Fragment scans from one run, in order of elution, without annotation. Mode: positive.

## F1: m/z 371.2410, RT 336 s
Peak m/z | Rel. Int.
:--- | :---
371.2411 | 100
304.6729 | 1
281.2457 | 1
249.1898 | 1
241.1962 | 1
227.1066 | 1
215.1288 | 1
199.1692 | 1
181.1236 | 1
150.0076 | 1
135.0830 | 1
105.0676 | 1
97.0996 | 1
91.0523 | 1

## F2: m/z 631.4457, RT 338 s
Peak m/z | Rel. Int.
:--- | :---
631.4470 | 16
614.4184 | 5
613.4151 | 16
200.1726 | 15
199.1694 | 100
177.1130 | 3
133.0862 | 4
89.0595 | 5

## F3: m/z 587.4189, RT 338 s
Peak m/z | Rel. Int.
:--- | :---
587.4215 | 14
570.3967 | 3
569.3895 | 17
200.1725 | 13
199.1696 | 100
177.1104 | 2
133.0857 | 6
89.0592 | 6

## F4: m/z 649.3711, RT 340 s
Peak m/z | Rel. Int.
:--- | :---
649.3786 | 100
647.4450 | 14
647.3589 | 5
591.3642 | 8
586.3429 | 5
345.2142 | 10
343.2108 | 5
279.1213 | 5
271.1684 | 7
229.1191 | 4
227.1846 | 6
199.1039 | 8
117.0730 | 5
105.0671 | 7

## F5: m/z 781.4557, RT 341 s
Peak m/z | Rel. Int.
:--- | :---
781.4573 | 100
779.5123 | 9
778.5095 | 8
723.4567 | 12
699.1960 | 8
643.0648 | 8
461.2107 | 8
371.1558 | 10
351.2161 | 8
343.3031 | 8
305.1544 | 10
200.1655 | 8
196.0378 | 9
109.1011 | 8

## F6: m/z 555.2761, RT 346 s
Peak m/z | Rel. Int.
:--- | :---
555.2779 | 100
553.2905 | 9
519.3642 | 11
499.1909 | 8
497.2657 | 10
495.2555 | 14
379.1842 | 7
375.2065 | 7
195.1415 | 9
178.1272 | 9
131.0906 | 13
123.0747 | 10
95.0859 | 8
85.0591 | 8

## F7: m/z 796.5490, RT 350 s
Peak m/z | Rel. Int.
:--- | :---
796.5485 | 100
794.5787 | 3
794.4489 | 3
794.1277 | 3
793.5610 | 4
793.4940 | 4
793.4405 | 4
792.5760 | 6
757.9688 | 2
737.3781 | 3
615.3281 | 3
614.9027 | 2
283.1749 | 3
171.1386 | 5

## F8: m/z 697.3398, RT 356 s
Peak m/z | Rel. Int.
:--- | :---
697.3447 | 100
695.3630 | 55
694.4440 | 10
693.4509 | 9
638.3323 | 6
637.3249 | 12
635.3438 | 15
577.2801 | 9
576.3255 | 7
516.3047 | 6
397.2363 | 11
385.1783 | 8
269.2103 | 6
133.1064 | 6

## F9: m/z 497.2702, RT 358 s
Peak m/z | Rel. Int.
:--- | :---
497.2730 | 100
495.3205 | 14
495.2578 | 48
478.5125 | 10
457.8248 | 13
456.3227 | 10
438.2592 | 19
437.2596 | 12
415.1786 | 9
317.2023 | 13
261.2203 | 11
173.0215 | 9
117.0874 | 10
95.0880 | 18

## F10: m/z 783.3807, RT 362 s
Peak m/z | Rel. Int.
:--- | :---
783.3839 | 100
781.3987 | 91
779.3898 | 11
724.3562 | 15
723.3457 | 21
721.3729 | 20
603.3089 | 9
603.2456 | 8
602.3304 | 14
601.3348 | 10
543.2993 | 9
483.2742 | 12
423.2604 | 11
159.1152 | 12

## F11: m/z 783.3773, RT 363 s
Peak m/z | Rel. Int.
:--- | :---
783.3842 | 100
781.5074 | 10
781.3980 | 75
724.3610 | 13
723.3478 | 27
722.3929 | 12
721.3771 | 34
664.3451 | 9
663.3344 | 22
661.3483 | 17
543.2985 | 10
541.3082 | 12
481.2952 | 13
143.0839 | 11

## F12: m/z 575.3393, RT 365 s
Peak m/z | Rel. Int.
:--- | :---
575.3401 | 100
573.3386 | 8
531.3181 | 6
445.2466 | 8
439.2736 | 8
385.2228 | 9
292.9254 | 5
291.2276 | 6
256.1723 | 5
177.1158 | 12
133.0878 | 8
124.0899 | 8
121.1010 | 11
87.0439 | 10

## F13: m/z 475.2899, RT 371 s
Peak m/z | Rel. Int.
:--- | :---
475.2892 | 100
473.3552 | 2
472.7812 | 3
472.3529 | 6
472.2811 | 3
464.2952 | 4
228.2032 | 13
227.2004 | 91
221.1386 | 3
183.1769 | 4
177.1103 | 10
133.0854 | 12
102.0690 | 3
89.0591 | 17

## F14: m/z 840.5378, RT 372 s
Peak m/z | Rel. Int.
:--- | :---
840.5381 | 100
838.5144 | 2
838.0049 | 4
837.5001 | 5
836.5847 | 3
640.3625 | 1
639.3560 | 3
228.2069 | 3
227.2000 | 3
133.0860 | 1

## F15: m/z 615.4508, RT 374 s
Peak m/z | Rel. Int.
:--- | :---
615.4521 | 12
598.4249 | 4
597.4214 | 11
228.2045 | 15
227.2010 | 100
177.1122 | 2
133.0858 | 6
89.0588 | 5

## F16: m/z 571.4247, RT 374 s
Peak m/z | Rel. Int.
:--- | :---
571.4254 | 8
554.3992 | 4
553.3939 | 13
228.2041 | 15
227.2010 | 100
177.1119 | 2
133.0853 | 3
89.0594 | 4

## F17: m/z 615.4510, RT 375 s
Peak m/z | Rel. Int.
:--- | :---
615.4523 | 19
598.4246 | 7
597.4221 | 19
228.2045 | 15
227.2011 | 100
177.1115 | 3
133.0859 | 6
89.0592 | 5

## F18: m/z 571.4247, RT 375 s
Peak m/z | Rel. Int.
:--- | :---
571.4251 | 10
554.3983 | 5
553.3945 | 17
228.2046 | 15
227.2010 | 100
177.1120 | 2
133.0858 | 4
89.0595 | 4

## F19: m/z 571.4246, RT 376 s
Peak m/z | Rel. Int.
:--- | :---
571.4252 | 11
554.3983 | 6
553.3955 | 18
228.2046 | 16
227.2011 | 100
177.1127 | 2
133.0860 | 5
89.0591 | 4

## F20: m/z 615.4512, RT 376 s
Peak m/z | Rel. Int.
:--- | :---
615.4518 | 16
598.4250 | 5
597.4227 | 13
228.2046 | 15
227.2011 | 100
177.1126 | 3
133.0863 | 5
89.0591 | 5

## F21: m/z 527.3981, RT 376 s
Peak m/z | Rel. Int.
:--- | :---
527.3983 | 5
510.3709 | 5
509.3692 | 16
228.2043 | 16
227.2011 | 100
133.0861 | 3
89.0596 | 3

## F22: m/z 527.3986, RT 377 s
Peak m/z | Rel. Int.
:--- | :---
527.3986 | 5
510.3701 | 5
509.3691 | 18
228.2039 | 16
227.2011 | 100
177.1136 | 2
133.0859 | 3
89.0590 | 2

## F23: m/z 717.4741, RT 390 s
Peak m/z | Rel. Int.
:--- | :---
717.4705 | 100
714.5475 | 13
714.0972 | 6
697.5319 | 6
655.3625 | 12
467.3417 | 8
291.2273 | 10
199.1396 | 6
186.1352 | 7
177.1141 | 8
133.1036 | 12
133.0868 | 8
131.0858 | 10
87.0419 | 11

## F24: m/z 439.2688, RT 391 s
Peak m/z | Rel. Int.
:--- | :---
439.2651 | 100
437.3138 | 6
437.1978 | 10
421.8374 | 7
379.2512 | 13
319.2212 | 8
217.1933 | 7
190.0244 | 7
185.1288 | 7
133.0904 | 12
124.1175 | 7
123.1181 | 6
113.0559 | 6
85.1018 | 6

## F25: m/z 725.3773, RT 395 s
Peak m/z | Rel. Int.
:--- | :---
725.3723 | 100
723.3917 | 24
666.3536 | 10
665.3588 | 26
663.3584 | 4
606.3425 | 3
605.3323 | 13
603.3505 | 4
545.3094 | 11
485.2837 | 8
291.2342 | 4
199.1486 | 5
187.1486 | 5
175.1450 | 3

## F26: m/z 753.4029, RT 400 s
Peak m/z | Rel. Int.
:--- | :---
753.4034 | 100
751.4298 | 23
750.4719 | 25
749.4650 | 37
694.4021 | 6
693.3849 | 17
633.3562 | 11
574.3385 | 6
573.3342 | 10
513.3299 | 5
453.2943 | 8
325.2760 | 8
307.2668 | 8
89.0586 | 4

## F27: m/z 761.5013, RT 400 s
Peak m/z | Rel. Int.
:--- | :---
761.5034 | 100
759.5643 | 3
758.5428 | 3
757.5511 | 4
705.4023 | 3
645.3539 | 3
604.3718 | 3
465.2978 | 4
383.2918 | 3
184.0733 | 8
159.1153 | 3
133.0854 | 2
89.0551 | 2
80.0551 | 2

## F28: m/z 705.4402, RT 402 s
Peak m/z | Rel. Int.
:--- | :---
705.4408 | 100
703.4733 | 2
702.5025 | 4
702.4636 | 3
518.2031 | 2
313.2706 | 2
242.2978 | 2
228.2023 | 3
227.2010 | 6
184.0772 | 3
159.1182 | 2
135.0778 | 3
133.0842 | 4
87.0416 | 3

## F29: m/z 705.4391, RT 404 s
Peak m/z | Rel. Int.
:--- | :---
705.4377 | 100
647.3765 | 5
596.2838 | 5
552.3302 | 5
505.2785 | 5
503.3015 | 6
394.2291 | 4
254.1445 | 5
247.2080 | 8
227.2013 | 13
191.1030 | 7
184.0712 | 9
133.0879 | 11
87.0437 | 6

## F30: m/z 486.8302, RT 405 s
Peak m/z | Rel. Int.
:--- | :---
485.2709 | 46
478.3108 | 9
414.2551 | 6
413.2928 | 7
413.2563 | 19
293.2019 | 5
256.2351 | 19
255.2321 | 100
211.2047 | 7
188.1048 | 4
177.1134 | 6
149.1320 | 4
133.0839 | 13
89.0592 | 7

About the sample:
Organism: Homo sapiens
Mass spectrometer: maXis impact HD
Study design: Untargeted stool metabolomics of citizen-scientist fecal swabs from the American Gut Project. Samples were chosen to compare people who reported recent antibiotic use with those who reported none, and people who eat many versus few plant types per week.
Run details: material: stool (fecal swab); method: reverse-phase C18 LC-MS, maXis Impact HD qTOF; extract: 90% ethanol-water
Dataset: American Gut Phase 1 - Metabolomics
